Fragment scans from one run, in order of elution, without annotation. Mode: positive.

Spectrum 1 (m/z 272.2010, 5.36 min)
153.0301 | 2 / 159.0683 | 11 / 172.0729 | 5
173.0785 | 5 / 174.0624 | 2 / 174.0922 | 2
184.0765 | 4 / 188.1267 | 2 / 270.1770 | 4
272.2014 | 100

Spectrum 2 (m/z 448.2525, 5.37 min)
119.0901 | 20 / 132.0099 | 25 / 133.1003 | 14
137.0594 | 15 / 177.0928 | 18 / 377.2726 | 15
387.1505 | 14 / 406.1731 | 13 / 427.1481 | 15
448.2497 | 100

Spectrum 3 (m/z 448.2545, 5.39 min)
79.0557 | 20 / 117.0695 | 15 / 132.0129 | 17
133.1032 | 10 / 145.1032 | 11 / 277.0053 | 15
311.2646 | 19 / 402.2441 | 13 / 419.1741 | 11
448.2541 | 100

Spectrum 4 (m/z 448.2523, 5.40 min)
121.1004 | 15 / 132.0136 | 14 / 159.1171 | 9
317.1970 | 10 / 317.2439 | 10 / 388.2314 | 17
402.2537 | 12 / 427.1456 | 14 / 444.1444 | 17
448.2512 | 100

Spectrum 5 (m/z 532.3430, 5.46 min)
103.0407 | 6 / 201.1514 | 6 / 246.2210 | 4
324.1973 | 6 / 338.2158 | 20 / 339.2139 | 7
530.3146 | 7 / 530.3553 | 8 / 530.3994 | 4
532.3444 | 100

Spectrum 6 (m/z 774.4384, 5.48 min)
167.1080 | 13 / 330.6623 | 12 / 419.2105 | 70
420.2317 | 16 / 459.2823 | 18 / 460.9594 | 12
462.1969 | 11 / 462.2598 | 100 / 463.2668 | 19
772.5344 | 15

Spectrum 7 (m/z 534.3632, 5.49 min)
201.1521 | 12 / 258.2186 | 7 / 281.1842 | 6
338.2110 | 26 / 339.2104 | 10 / 340.2283 | 15
352.2205 | 7 / 366.2433 | 10 / 532.3387 | 100
534.3565 | 91

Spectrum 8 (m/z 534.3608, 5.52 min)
100.1117 | 13 / 310.1794 | 7 / 324.1958 | 9
338.2174 | 33 / 340.2291 | 7 / 366.2402 | 8
531.2899 | 8 / 531.3615 | 7 / 532.3428 | 100
534.3572 | 66

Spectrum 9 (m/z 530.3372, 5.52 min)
161.0997 | 28 / 185.1147 | 39 / 202.1555 | 74
283.1833 | 27 / 302.1440 | 33 / 312.1952 | 43
338.2143 | 100 / 339.2158 | 65 / 419.1863 | 45
528.3251 | 42

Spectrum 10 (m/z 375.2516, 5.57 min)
85.0289 | 2 / 264.0002 | 2 / 303.2198 | 2
304.0882 | 2 / 314.1859 | 2 / 316.2265 | 2
347.2316 | 2 / 373.1727 | 2 / 373.2326 | 2
375.2502 | 100

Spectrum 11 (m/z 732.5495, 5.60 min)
89.0597 | 33 / 103.0774 | 41 / 117.0917 | 40
175.1344 | 44 / 177.1136 | 20 / 191.0874 | 20
291.2116 | 38 / 715.5259 | 42 / 729.7253 | 20
732.5535 | 100

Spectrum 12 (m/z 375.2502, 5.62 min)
91.0554 | 18 / 131.0839 | 9 / 263.2077 | 9
314.1977 | 10 / 315.2410 | 12 / 321.2512 | 16
337.2179 | 11 / 347.1562 | 10 / 373.2363 | 17
375.2504 | 100

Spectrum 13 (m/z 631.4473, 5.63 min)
89.0630 | 5 / 133.0887 | 5 / 177.1112 | 4
199.1690 | 100 / 200.1676 | 4 / 317.0621 | 4
613.4025 | 6 / 614.4136 | 3 / 627.3465 | 2
631.4515 | 18

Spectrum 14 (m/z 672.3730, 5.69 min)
144.0643 | 9 / 155.0116 | 14 / 162.0773 | 90
199.1695 | 14 / 339.2875 | 100 / 340.2922 | 40
476.2949 | 8 / 669.4475 | 9 / 670.3676 | 7
672.3665 | 84

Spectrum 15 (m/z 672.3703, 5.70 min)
89.0616 | 15 / 149.9083 | 10 / 162.0761 | 86
163.0772 | 17 / 199.1682 | 14 / 339.2878 | 100
494.3026 | 13 / 511.2997 | 12 / 669.3802 | 19
672.3721 | 88

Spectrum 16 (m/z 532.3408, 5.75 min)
96.0896 | 4 / 201.1543 | 9 / 204.1738 | 7
216.1788 | 5 / 338.2082 | 13 / 339.2189 | 10
340.2289 | 4 / 530.2872 | 5 / 530.3262 | 17
532.3436 | 100

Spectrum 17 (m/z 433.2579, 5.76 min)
193.9397 | 2 / 279.0909 | 2 / 281.1360 | 2
331.2152 | 2 / 342.3304 | 2 / 407.0073 | 2
419.2359 | 2 / 431.2441 | 2 / 431.3140 | 3
433.2569 | 100

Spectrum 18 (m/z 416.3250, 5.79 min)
85.0651 | 21 / 95.0880 | 19 / 119.0872 | 19
145.1009 | 20 / 161.0781 | 19 / 161.1319 | 24
173.0951 | 26 / 397.3080 | 25 / 399.3231 | 23
416.3228 | 100

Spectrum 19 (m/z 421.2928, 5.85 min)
143.0823 | 12 / 149.0986 | 10 / 159.1151 | 10
271.1660 | 10 / 361.2747 | 14 / 404.1437 | 11
409.2608 | 10 / 418.2527 | 12 / 419.2770 | 35
421.2924 | 100

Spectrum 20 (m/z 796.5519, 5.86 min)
133.0668 | 4 / 168.1073 | 5 / 283.1690 | 5
313.2763 | 5 / 433.2331 | 5 / 454.3021 | 14
604.9835 | 5 / 792.9695 | 5 / 794.5671 | 6
796.5456 | 100

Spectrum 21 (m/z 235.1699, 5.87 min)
81.0714 | 3 / 84.0813 | 3 / 123.0394 | 4
136.1172 | 3 / 159.0799 | 4 / 178.9568 | 3
179.1051 | 8 / 180.1102 | 13 / 219.1329 | 3
235.1697 | 100

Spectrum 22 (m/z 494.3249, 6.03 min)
153.1305 | 11 / 155.0128 | 56 / 165.0940 | 14
167.0683 | 14 / 213.1266 | 12 / 229.0468 | 13
313.2837 | 12 / 339.2874 | 67 / 492.2966 | 11
494.3189 | 100

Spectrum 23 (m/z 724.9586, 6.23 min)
89.0601 | 23 / 133.0858 | 35 / 177.1116 | 20
221.1407 | 11 / 247.2068 | 13 / 291.2328 | 11
713.9679 | 9 / 722.4848 | 44 / 722.9831 | 37
724.9595 | 100

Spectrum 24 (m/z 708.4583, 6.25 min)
89.0610 | 11 / 133.0872 | 12 / 155.1006 | 7
177.1117 | 9 / 221.1415 | 8 / 705.4232 | 84
705.9262 | 81 / 706.4276 | 39 / 706.9289 | 8
708.4603 | 100

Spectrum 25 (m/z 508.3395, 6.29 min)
85.1040 | 4 / 89.0598 | 10 / 133.0858 | 8
177.1137 | 6 / 227.2008 | 100 / 228.2030 | 9
353.3050 | 29 / 354.3092 | 9 / 490.3229 | 7
508.3417 | 47

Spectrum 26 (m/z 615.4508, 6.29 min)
89.0601 | 14 / 133.0856 | 15 / 177.1120 | 12
227.2008 | 100 / 228.2030 | 15 / 247.2046 | 4
597.4230 | 13 / 598.4232 | 4 / 612.4174 | 7
615.4504 | 14

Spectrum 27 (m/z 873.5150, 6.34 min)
133.0828 | 4 / 464.2816 | 7 / 787.4066 | 4
815.5264 | 10 / 869.4207 | 9 / 869.5709 | 9
870.4281 | 6 / 870.5569 | 7 / 871.4103 | 4
873.5175 | 100

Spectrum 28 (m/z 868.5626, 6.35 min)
103.0387 | 24 / 187.1479 | 19 / 247.2066 | 30
248.2120 | 19 / 291.2332 | 21 / 809.3929 | 22
866.4877 | 18 / 866.5385 | 21 / 867.0223 | 32
868.5642 | 100

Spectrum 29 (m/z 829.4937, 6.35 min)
181.9090 | 3 / 291.2350 | 4 / 389.1718 | 4
529.3362 | 3 / 771.4899 | 16 / 772.4883 | 7
825.5426 | 10 / 826.5310 | 8 / 827.4716 | 4
829.4938 | 100

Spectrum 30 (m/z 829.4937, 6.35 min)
89.0591 | 2 / 133.0883 | 2 / 247.2056 | 2
771.4756 | 6 / 825.5430 | 12 / 826.0138 | 3
826.4913 | 3 / 826.5397 | 6 / 827.0333 | 4
829.4889 | 100

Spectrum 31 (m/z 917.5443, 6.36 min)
103.0329 | 4 / 243.1142 | 8 / 321.9283 | 5
432.2388 | 6 / 482.3435 | 5 / 859.5457 | 6
860.5559 | 5 / 913.6096 | 14 / 914.6450 | 9
917.5499 | 100

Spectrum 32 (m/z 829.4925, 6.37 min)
133.0878 | 4 / 177.1181 | 4 / 207.1444 | 2
397.2741 | 2 / 743.3828 | 3 / 771.4896 | 12
772.4831 | 6 / 825.5407 | 11 / 826.5416 | 5
829.4918 | 100

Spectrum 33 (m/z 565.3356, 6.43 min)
103.0409 | 2 / 128.1454 | 3 / 133.0907 | 2
165.0927 | 6 / 249.2190 | 2 / 324.2061 | 2
507.3289 | 9 / 562.3856 | 2 / 563.3733 | 3
565.3347 | 100

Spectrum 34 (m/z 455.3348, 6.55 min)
109.1057 | 8 / 115.0349 | 12 / 145.1021 | 9
174.1145 | 14 / 209.1151 | 7 / 219.1725 | 7
315.1834 | 9 / 418.3466 | 7 / 453.3275 | 14
455.3347 | 100

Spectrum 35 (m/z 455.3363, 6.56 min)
121.0650 | 7 / 121.0998 | 7 / 128.1094 | 8
137.0463 | 10 / 174.1109 | 10 / 227.1293 | 7
421.3516 | 8 / 452.3237 | 11 / 452.3733 | 7
455.3337 | 100

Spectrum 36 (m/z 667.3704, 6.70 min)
188.1479 | 7 / 242.2855 | 8 / 546.3561 | 8
547.3262 | 23 / 605.3658 | 8 / 607.3530 | 19
664.3800 | 12 / 664.4932 | 7 / 665.3861 | 34
667.3705 | 100

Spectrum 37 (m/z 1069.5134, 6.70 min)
155.0744 | 10 / 769.4200 | 12 / 889.4575 | 10
890.4654 | 8 / 949.4719 | 14 / 1009.4868 | 15
1010.5079 | 7 / 1066.5876 | 8 / 1067.5413 | 49
1069.5111 | 100

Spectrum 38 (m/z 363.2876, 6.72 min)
121.1013 | 11 / 149.1093 | 55 / 162.1141 | 11
186.0597 | 13 / 335.2978 | 15 / 343.3193 | 18
345.3284 | 100 / 346.3288 | 42 / 361.3196 | 16
363.2824 | 99

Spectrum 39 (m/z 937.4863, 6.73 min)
89.0564 | 16 / 392.9834 | 16 / 471.3459 | 14
637.3633 | 17 / 758.3949 | 18 / 877.4076 | 18
877.4501 | 20 / 933.4950 | 20 / 935.6129 | 19
937.4813 | 100

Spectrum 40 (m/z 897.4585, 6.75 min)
555.3497 | 8 / 597.3358 | 16 / 717.3803 | 7
775.4264 | 7 / 777.4011 | 14 / 837.4182 | 14
838.4323 | 10 / 895.4691 | 39 / 895.5456 | 7
897.4466 | 100

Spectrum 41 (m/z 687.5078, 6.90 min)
89.0611 | 6 / 133.0840 | 8 / 255.2315 | 100
256.2343 | 7 / 257.2406 | 5 / 323.1893 | 5
551.4164 | 5 / 566.5757 | 5 / 669.4788 | 7
685.3838 | 6

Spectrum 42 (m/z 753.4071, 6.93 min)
89.0619 | 4 / 159.1190 | 4 / 513.3221 | 10
573.3401 | 11 / 633.3540 | 6 / 691.4059 | 7
693.3799 | 24 / 694.3837 | 10 / 751.4271 | 14
753.4045 | 100

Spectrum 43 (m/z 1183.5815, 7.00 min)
943.5114 | 9 / 1001.5627 | 9 / 1003.5189 | 8
1063.5414 | 15 / 1064.5474 | 9 / 1123.5709 | 19
1124.5845 | 11 / 1125.5804 | 11 / 1181.6257 | 21
1183.5848 | 100

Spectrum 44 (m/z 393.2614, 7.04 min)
83.0852 | 9 / 119.0855 | 9 / 161.1324 | 11
195.1313 | 9 / 213.1658 | 9 / 239.1805 | 7
254.1982 | 7 / 329.0146 | 8 / 337.2257 | 7
393.2630 | 100

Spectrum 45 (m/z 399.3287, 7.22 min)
81.0717 | 9 / 91.0557 | 10 / 107.0860 | 18
161.0950 | 9 / 163.1462 | 15 / 168.1025 | 8
217.1936 | 13 / 219.2030 | 15 / 381.3110 | 14
399.3235 | 100

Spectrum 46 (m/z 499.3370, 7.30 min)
119.0901 | 12 / 135.1152 | 11 / 137.0613 | 16
149.1330 | 12 / 177.1294 | 12 / 259.2440 | 11
411.3669 | 15 / 496.3299 | 11 / 497.3511 | 16
499.3372 | 100

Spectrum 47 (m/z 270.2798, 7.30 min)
137.1344 | 6 / 141.0508 | 5 / 159.1186 | 6
220.1703 | 7 / 227.1503 | 6 / 228.2298 | 31
239.1466 | 7 / 270.2821 | 100

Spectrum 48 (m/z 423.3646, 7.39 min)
95.0871 | 22 / 109.1022 | 18 / 133.1015 | 14
147.1171 | 20 / 173.1293 | 25 / 204.1835 | 12
218.2012 | 15 / 259.2076 | 16 / 421.3123 | 16
423.3629 | 100

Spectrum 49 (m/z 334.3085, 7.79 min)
95.0875 | 16 / 164.0715 | 9 / 195.1243 | 9
222.1837 | 10 / 240.2796 | 17 / 275.1134 | 9
303.3115 | 10 / 332.3041 | 26 / 332.3271 | 23
334.3135 | 100

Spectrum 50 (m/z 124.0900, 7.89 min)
123.0406 | 7 / 123.0874 | 21 / 124.0382 | 5
124.0871 | 100

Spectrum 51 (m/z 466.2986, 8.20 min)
95.0870 | 13 / 109.1053 | 17 / 126.0222 | 27
213.1660 | 16 / 271.2681 | 18 / 302.1416 | 19
330.1683 | 14 / 341.2855 | 18 / 464.3448 | 16
466.2952 | 100

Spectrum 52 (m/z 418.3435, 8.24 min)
137.0621 | 4 / 150.0688 | 22 / 151.0701 | 8
175.0755 | 17 / 177.0913 | 100 / 178.0962 | 14
400.3214 | 7 / 401.3315 | 4 / 416.3632 | 4
418.3457 | 40

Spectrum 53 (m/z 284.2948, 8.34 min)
89.0614 | 5 / 107.0855 | 6 / 112.1112 | 5
153.1285 | 9 / 159.0655 | 5 / 197.0267 | 5
204.0293 | 9 / 231.2091 | 9 / 247.2401 | 9
284.2925 | 100

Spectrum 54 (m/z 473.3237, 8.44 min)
173.0338 | 22 / 175.1455 | 17 / 249.0698 | 55
251.0586 | 17 / 305.1286 | 43 / 361.1941 | 100
362.1919 | 25 / 417.2573 | 70 / 418.2527 | 27
471.3391 | 39

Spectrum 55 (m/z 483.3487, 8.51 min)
109.1046 | 17 / 111.1189 | 21 / 136.1212 | 15
137.0594 | 100 / 151.0765 | 16 / 265.2105 | 15
331.2290 | 31 / 347.2944 | 15 / 481.3771 | 16
483.3501 | 42

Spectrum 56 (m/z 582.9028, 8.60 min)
117.0909 | 28 / 135.1198 | 36 / 151.0721 | 32
188.1056 | 29 / 214.1564 | 58 / 345.3297 | 37
558.0190 | 50 / 562.4882 | 37 / 580.4001 | 36
582.9069 | 100

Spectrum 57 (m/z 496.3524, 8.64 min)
98.9854 | 16 / 110.1022 | 10 / 145.1032 | 11
165.1670 | 17 / 229.0421 | 11 / 255.2138 | 22
337.2523 | 12 / 421.3202 | 17 / 494.5658 | 47
496.3549 | 100

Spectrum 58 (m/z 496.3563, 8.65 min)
115.1149 | 12 / 255.2128 | 15 / 375.3094 | 13
433.3487 | 12 / 437.3799 | 12 / 453.3402 | 12
493.3398 | 13 / 494.3894 | 14 / 494.5601 | 26
496.3554 | 100

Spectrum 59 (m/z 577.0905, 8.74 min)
97.1033 | 21 / 137.1308 | 30 / 279.2329 | 46
405.3653 | 22 / 539.4460 | 38 / 557.4553 | 36
559.4743 | 100 / 560.4731 | 27 / 561.4771 | 29
575.4626 | 49

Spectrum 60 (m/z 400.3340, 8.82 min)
109.1045 | 5 / 136.0525 | 18 / 137.0584 | 46
138.0676 | 18 / 150.0677 | 8 / 177.0918 | 37
178.0962 | 10 / 191.1055 | 7 / 398.3473 | 9
400.3342 | 100

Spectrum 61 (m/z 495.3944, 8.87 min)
98.9849 | 100 / 116.9954 | 6 / 137.0590 | 5
161.0168 | 5 / 267.1653 | 7 / 291.3053 | 6
435.3586 | 19 / 457.2823 | 5 / 475.3939 | 5
493.2262 | 5

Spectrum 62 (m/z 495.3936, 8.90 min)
89.0611 | 4 / 98.9846 | 100 / 173.0244 | 5
267.1729 | 24 / 353.2944 | 4 / 366.3698 | 4
435.3611 | 7 / 436.3665 | 10 / 457.3356 | 5
475.3891 | 4

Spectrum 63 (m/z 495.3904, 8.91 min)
87.0431 | 4 / 98.9846 | 100 / 241.0806 | 4
267.1769 | 15 / 268.1940 | 8 / 435.3592 | 24
436.3661 | 9 / 476.4508 | 4 / 492.4063 | 4
493.2334 | 5

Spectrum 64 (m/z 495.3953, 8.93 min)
87.0433 | 7 / 98.9838 | 100 / 116.9958 | 8
138.1368 | 5 / 173.0227 | 6 / 267.1743 | 25
435.1473 | 4 / 435.3611 | 5 / 436.3580 | 9
491.3277 | 4

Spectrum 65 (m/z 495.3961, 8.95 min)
85.0983 | 6 / 98.9841 | 100 / 116.9968 | 7
267.1723 | 36 / 268.1736 | 7 / 433.3564 | 6
435.2894 | 8 / 435.3651 | 22 / 436.3677 | 12
493.2134 | 6

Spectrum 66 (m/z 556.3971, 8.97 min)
81.0310 | 26 / 115.0748 | 33 / 117.0910 | 61
124.0861 | 100 / 175.1354 | 33 / 215.1464 | 23
233.1735 | 25 / 244.1620 | 26 / 553.4335 | 24
554.4251 | 24

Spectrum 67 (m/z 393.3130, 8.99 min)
128.0630 | 9 / 155.0883 | 13 / 171.1157 | 17
194.1010 | 10 / 239.1529 | 9 / 253.1601 | 14
268.1838 | 30 / 344.3926 | 13 / 391.3663 | 14
393.3117 | 100

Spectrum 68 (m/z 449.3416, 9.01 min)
98.9846 | 17 / 151.0748 | 15 / 187.0385 | 13
187.0742 | 40 / 209.0968 | 17 / 211.0778 | 16
287.1749 | 12 / 447.3105 | 21 / 447.3479 | 21
449.3415 | 100

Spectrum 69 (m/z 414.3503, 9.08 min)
109.1015 | 2 / 123.0818 | 2 / 150.0685 | 10
151.0759 | 50 / 152.0804 | 8 / 164.0797 | 2
177.0915 | 2 / 179.0685 | 2 / 191.1081 | 12
414.3500 | 100

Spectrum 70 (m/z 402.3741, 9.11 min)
137.0554 | 11 / 150.0979 | 21 / 175.0786 | 33
177.0981 | 8 / 270.0927 | 10 / 355.1937 | 11
400.2746 | 20 / 400.3063 | 12 / 400.3667 | 19
402.3779 | 100

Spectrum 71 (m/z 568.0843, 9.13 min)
281.2937 | 12 / 282.2794 | 100 / 283.2814 | 21
299.3045 | 13 / 309.3243 | 16 / 310.3110 | 100
311.3148 | 22 / 327.3376 | 20 / 565.5662 | 74
566.5706 | 36

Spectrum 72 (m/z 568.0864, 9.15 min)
281.2952 | 16 / 282.2793 | 93 / 283.2794 | 22
299.3059 | 25 / 309.3264 | 23 / 310.3115 | 100
311.3159 | 24 / 327.3346 | 13 / 565.5648 | 65
566.5706 | 38

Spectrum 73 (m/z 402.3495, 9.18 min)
121.0642 | 1 / 136.0517 | 9 / 137.0599 | 24
138.0670 | 12 / 150.0666 | 4 / 163.0755 | 4
177.0910 | 22 / 178.0945 | 4 / 191.1058 | 2
402.3498 | 100

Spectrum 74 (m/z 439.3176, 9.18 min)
98.9838 | 100 / 99.9886 | 9 / 100.9837 | 4
117.0639 | 3 / 173.0208 | 24 / 174.0276 | 3
268.1758 | 3 / 437.2367 | 4 / 437.3739 | 3
439.3167 | 28

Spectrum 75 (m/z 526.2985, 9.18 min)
159.1170 | 18 / 220.9927 | 38 / 236.9852 | 46
271.0014 | 17 / 467.2671 | 19 / 468.2594 | 24
485.2817 | 17 / 499.2421 | 22 / 503.2849 | 29
526.3018 | 100

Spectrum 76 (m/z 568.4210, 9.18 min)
117.0911 | 13 / 281.2956 | 18 / 282.2790 | 100
283.2829 | 28 / 299.3064 | 23 / 310.3116 | 94
311.3143 | 24 / 327.3346 | 9 / 565.5672 | 79
566.5701 | 45

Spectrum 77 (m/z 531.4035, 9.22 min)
149.0963 | 19 / 164.0870 | 11 / 165.0913 | 75
166.0952 | 15 / 265.1069 | 100 / 266.1133 | 12
430.3813 | 46 / 431.3856 | 49 / 432.3889 | 10
531.4007 | 52

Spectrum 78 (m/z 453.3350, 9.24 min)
98.9839 | 9 / 145.1032 | 4 / 187.0375 | 75
188.0392 | 12 / 191.1049 | 8 / 237.2268 | 6
239.1488 | 5 / 331.2626 | 4 / 434.1961 | 4
453.3308 | 100

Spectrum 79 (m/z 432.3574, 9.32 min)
98.9846 | 100 / 116.9945 | 4 / 151.0773 | 5
165.0906 | 13 / 166.0948 | 4 / 167.0703 | 19
267.1766 | 4 / 429.3701 | 7 / 430.3751 | 20
432.3574 | 10

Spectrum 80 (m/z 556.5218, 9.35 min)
124.0846 | 40 / 135.1139 | 31 / 252.2695 | 67
270.2785 | 100 / 284.3022 | 32 / 520.5084 | 31
538.5208 | 87 / 539.5198 | 70 / 553.2374 | 31
554.4329 | 46

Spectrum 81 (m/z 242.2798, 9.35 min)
85.1000 | 100 / 99.1156 | 70 / 121.1028 | 100
174.1000 | 64 / 215.1390 | 47

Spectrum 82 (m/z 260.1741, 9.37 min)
157.0635 | 27 / 161.1007 | 32 / 175.0601 | 100
176.0769 | 29 / 186.0924 | 24 / 187.0955 | 30
188.0686 | 60 / 214.1068 | 28 / 242.0914 | 30
246.0446 | 59

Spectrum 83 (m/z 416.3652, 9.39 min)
119.0846 | 5 / 150.0683 | 20 / 151.0752 | 78
152.0804 | 13 / 177.0907 | 5 / 189.0910 | 13
190.0970 | 4 / 191.1074 | 16 / 414.3747 | 10
416.3653 | 100

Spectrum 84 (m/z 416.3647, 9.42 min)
122.0731 | 2 / 123.0802 | 3 / 150.0675 | 12
151.0751 | 66 / 152.0798 | 12 / 177.0903 | 6
191.1077 | 15 / 192.1106 | 2 / 205.1223 | 5
416.3643 | 100

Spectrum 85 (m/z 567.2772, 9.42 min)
281.2966 | 23 / 282.2788 | 98 / 283.2844 | 33
309.3235 | 23 / 310.3110 | 99 / 311.3154 | 15
438.3463 | 85 / 439.3545 | 34 / 565.4476 | 33
565.5688 | 100

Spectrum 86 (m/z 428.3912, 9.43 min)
135.1158 | 9 / 149.0961 | 9 / 165.0914 | 100
166.0925 | 14 / 167.0678 | 19 / 176.0827 | 8
177.0921 | 12 / 191.1068 | 10 / 205.1214 | 20
428.3892 | 91

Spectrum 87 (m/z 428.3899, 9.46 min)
139.0779 | 8 / 163.1131 | 18 / 165.0907 | 52
167.0727 | 11 / 175.1109 | 9 / 191.1068 | 11
205.1198 | 7 / 206.1238 | 8 / 331.2687 | 9
428.3881 | 100

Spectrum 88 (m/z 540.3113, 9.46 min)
87.0434 | 21 / 248.9881 | 19 / 250.9997 | 27
266.9979 | 31 / 270.2771 | 20 / 282.2826 | 100
481.2807 | 23 / 537.5338 | 34 / 538.5341 | 32
540.3134 | 34

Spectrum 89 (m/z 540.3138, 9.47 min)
235.0052 | 28 / 250.9987 | 19 / 282.2763 | 100
299.3074 | 22 / 463.2766 | 24 / 481.2763 | 44
499.2787 | 21 / 517.3021 | 39 / 537.5352 | 72
540.3115 | 79

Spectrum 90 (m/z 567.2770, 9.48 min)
282.2815 | 68 / 283.2794 | 22 / 299.3069 | 35
309.3273 | 14 / 310.3112 | 65 / 311.3135 | 18
438.3454 | 100 / 439.3534 | 23 / 550.5145 | 13
565.5707 | 47

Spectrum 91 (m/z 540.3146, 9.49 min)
282.2822 | 38 / 283.2827 | 19 / 299.3056 | 35
481.2823 | 29 / 517.2947 | 20 / 524.5117 | 21
537.5386 | 35 / 538.3246 | 17 / 538.5347 | 52
540.3162 | 100

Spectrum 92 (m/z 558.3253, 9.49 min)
87.0463 | 15 / 124.0873 | 62 / 254.2444 | 10
266.2866 | 20 / 267.2891 | 15 / 284.2952 | 15
415.3491 | 15 / 520.5082 | 25 / 538.5206 | 63
556.5306 | 100

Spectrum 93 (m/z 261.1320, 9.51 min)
154.9353 | 6 / 163.0059 | 13 / 175.0651 | 18
188.0695 | 8 / 205.1224 | 6 / 261.1341 | 100

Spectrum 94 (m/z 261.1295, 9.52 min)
161.0867 | 7 / 169.0700 | 6 / 175.0578 | 6
188.0717 | 18 / 193.1897 | 5 / 194.0389 | 9
261.1313 | 100

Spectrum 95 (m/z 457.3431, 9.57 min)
103.0974 | 12 / 173.0128 | 9 / 195.0992 | 10
394.2793 | 9 / 397.3727 | 8 / 411.2697 | 8
413.2226 | 9 / 440.3994 | 6 / 454.3390 | 6
457.3373 | 100

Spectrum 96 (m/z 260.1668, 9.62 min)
175.0571 | 13 / 176.0782 | 14 / 216.1033 | 14
241.2556 | 18 / 242.1513 | 11 / 258.2676 | 12
260.1657 | 100

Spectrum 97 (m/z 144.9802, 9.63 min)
91.0552 | 12 / 121.9656 | 100 / 122.9658 | 5
131.9627 | 14

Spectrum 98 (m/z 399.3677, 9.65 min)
97.0644 | 83 / 109.0649 | 100 / 139.1490 | 56
147.1150 | 56 / 158.1057 | 52 / 231.1772 | 50
257.2245 | 52 / 289.2144 | 56 / 383.2093 | 59
397.3352 | 46

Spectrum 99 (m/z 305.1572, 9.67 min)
224.0715 | 12 / 287.1484 | 8 / 303.2387 | 15
303.3072 | 5 / 305.1550 | 100

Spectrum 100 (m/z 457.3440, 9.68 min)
149.1226 | 4 / 219.2180 | 6 / 231.1313 | 7
245.2283 | 6 / 259.2430 | 4 / 335.1402 | 5
353.2213 | 4 / 416.3913 | 21 / 455.4022 | 4
457.3449 | 100

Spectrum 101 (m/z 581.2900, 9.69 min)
95.0835 | 5 / 237.2236 | 6 / 277.2626 | 6
283.2630 | 8 / 429.3871 | 7 / 452.3112 | 6
452.3632 | 100 / 453.3614 | 25 / 454.3554 | 5
557.9725 | 5

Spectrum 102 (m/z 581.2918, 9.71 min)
83.0825 | 8 / 87.0498 | 11 / 94.0690 | 8
333.9499 | 9 / 452.3667 | 100 / 453.3643 | 51
559.3777 | 8 / 561.4946 | 14 / 578.4445 | 15
579.4459 | 18

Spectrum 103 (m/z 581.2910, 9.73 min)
79.0538 | 12 / 87.0457 | 11 / 132.0880 | 13
284.0825 | 17 / 411.2651 | 12 / 452.3672 | 100
453.3616 | 48 / 505.3311 | 12 / 579.3851 | 12
579.4661 | 13

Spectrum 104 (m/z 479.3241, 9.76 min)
80.9738 | 8 / 98.9832 | 42 / 124.9365 | 12
190.0883 | 8 / 267.1710 | 20 / 268.1660 | 9
347.1305 | 11 / 357.2748 | 8 / 465.3797 | 8
479.3256 | 100

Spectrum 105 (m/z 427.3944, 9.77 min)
123.1180 | 13 / 135.0805 | 8 / 137.0983 | 9
149.0962 | 11 / 163.1134 | 18 / 165.0912 | 100
190.0971 | 10 / 191.1066 | 16 / 205.1204 | 8
219.1393 | 10

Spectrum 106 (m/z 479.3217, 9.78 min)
89.0612 | 6 / 98.9847 | 33 / 185.1353 | 6
193.1884 | 5 / 267.1700 | 10 / 281.1325 | 6
311.1373 | 23 / 435.3649 | 10 / 436.3654 | 5
479.3249 | 100

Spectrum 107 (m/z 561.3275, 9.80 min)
124.0874 | 15 / 187.1481 | 7 / 203.0701 | 6
515.3467 | 11 / 523.0329 | 7 / 558.3792 | 8
558.4488 | 7 / 559.3809 | 100 / 559.5115 | 20
561.3300 | 90

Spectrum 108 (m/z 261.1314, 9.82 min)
122.0606 | 6 / 149.0806 | 10 / 175.0617 | 24
176.0148 | 5 / 176.0632 | 7 / 177.0656 | 6
206.1254 | 6 / 261.1308 | 100

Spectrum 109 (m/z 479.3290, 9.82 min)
98.9837 | 54 / 105.0488 | 4 / 124.9372 | 9
267.1693 | 10 / 311.1073 | 6 / 421.2535 | 7
476.2445 | 5 / 477.2315 | 5 / 477.2987 | 5
479.3289 | 100

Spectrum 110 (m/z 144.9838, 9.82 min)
121.9669 | 100 / 122.9702 | 5 / 123.9662 | 4
131.9632 | 55 / 144.9809 | 51

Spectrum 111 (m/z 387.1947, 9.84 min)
121.1078 | 5 / 131.0376 | 7 / 168.0726 | 5
341.1920 | 24 / 342.1931 | 5 / 366.9905 | 6
371.2301 | 6 / 385.2180 | 4 / 385.2796 | 27
387.1979 | 100

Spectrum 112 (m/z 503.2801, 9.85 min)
293.1900 | 6 / 444.5017 | 8 / 450.5002 | 9
457.2780 | 30 / 458.2719 | 5 / 462.0305 | 7
471.2793 | 5 / 501.2508 | 6 / 501.3607 | 18
503.2831 | 100

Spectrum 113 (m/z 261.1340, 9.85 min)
123.0443 | 6 / 160.1153 | 4 / 175.0670 | 13
218.1682 | 10 / 222.0582 | 4 / 231.0238 | 4
261.1318 | 100

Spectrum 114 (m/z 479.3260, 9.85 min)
98.9853 | 45 / 121.0996 | 10 / 124.9355 | 10
153.0094 | 14 / 201.1133 | 12 / 435.3685 | 18
446.1348 | 10 / 476.3251 | 11 / 476.4070 | 13
479.3257 | 100

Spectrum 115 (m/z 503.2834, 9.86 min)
153.0887 | 6 / 181.1284 | 10 / 265.3076 | 7
305.2440 | 8 / 337.2047 | 6 / 457.2725 | 13
501.3394 | 10 / 501.3797 | 6 / 501.4268 | 10
503.2838 | 100

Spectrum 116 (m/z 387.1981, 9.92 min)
165.1635 | 5 / 171.1127 | 6 / 175.1098 | 4
191.8820 | 5 / 340.9543 | 4 / 341.1961 | 22
370.2140 | 5 / 385.2601 | 45 / 385.3311 | 4
387.1963 | 100

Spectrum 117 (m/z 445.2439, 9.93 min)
119.9560 | 3 / 151.0689 | 6 / 289.2896 | 5
341.2010 | 5 / 374.8497 | 4 / 383.3518 | 4
443.2096 | 4 / 443.3064 | 9 / 443.3356 | 25
445.2424 | 100

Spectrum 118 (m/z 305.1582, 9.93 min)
92.0583 | 9 / 227.1358 | 6 / 245.1017 | 7
303.1371 | 10 / 303.3030 | 10 / 305.1548 | 100

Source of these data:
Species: Homo sapiens
Instrument: maXis impact HD
Method: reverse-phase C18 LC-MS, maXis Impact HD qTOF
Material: stool (fecal swab)
Extract: 90% ethanol-water
Project: American Gut Phase 1 - Metabolomics
